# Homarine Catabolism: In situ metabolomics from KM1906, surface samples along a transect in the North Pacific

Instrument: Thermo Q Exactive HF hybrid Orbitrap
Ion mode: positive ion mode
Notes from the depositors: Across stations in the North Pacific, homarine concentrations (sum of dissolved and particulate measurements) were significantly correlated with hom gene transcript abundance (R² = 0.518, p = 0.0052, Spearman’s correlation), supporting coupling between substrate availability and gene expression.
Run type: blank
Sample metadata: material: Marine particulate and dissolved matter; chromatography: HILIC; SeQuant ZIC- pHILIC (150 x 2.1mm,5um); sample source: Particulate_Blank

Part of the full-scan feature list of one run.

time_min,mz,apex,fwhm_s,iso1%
2.76,131.118,1.9e5,109,-
2.76,211.169,3.2e4,29,-
2.79,235.119,5.0e4,28,-
2.88,216.095,3.2e4,10,-
2.90,155.118,2.8e4,73,-
2.91,314.181,5.3e4,19,-
2.93,227.183,4.4e4,170,-
2.94,520.355,4.6e4,22,-
2.96,175.039,3.6e4,19,-
2.97,198.134,3.8e4,23,-
2.97,312.229,3.5e4,56,-
2.99,130.086,1.8e5,25,-
2.99,235.098,4.4e4,21,-
2.99,226.165,4.1e4,24,-
2.99,169.100,3.2e4,19,-
3.00,181.107,9.0e4,23,-
3.00,253.109,7.8e4,17,-
3.00,234.185,3.3e4,57,-
3.02,94.546,7.1e4,29,-
3.03,166.086,2.8e4,11,-
3.05,131.076,1.2e5,15,-
3.07,131.082,3.7e4,9,-
3.10,148.097,1.1e5,19,-
3.14,96.056,1.2e5,7,-
3.14,85.051,9.2e4,6,-
3.14,107.061,8.7e4,6,-
3.14,110.072,6.2e4,8,-
3.14,144.081,5.3e4,13,-
3.14,120.081,3.9e4,16,-
3.14,113.071,3.9e4,40,-
3.14,97.051,3.8e4,12,-
3.14,138.066,3.5e4,49,-
3.14,109.076,3.1e4,73,-
3.16,369.135,1.6e5,29,-
3.16,212.074,1.2e5,22,-
3.16,120.056,1.1e5,5,-
3.16,127.064,1.0e5,18,-
3.16,69.045,1.0e5,19,-
3.16,126.066,8.1e4,21,-
3.16,84.056,6.8e4,10,-
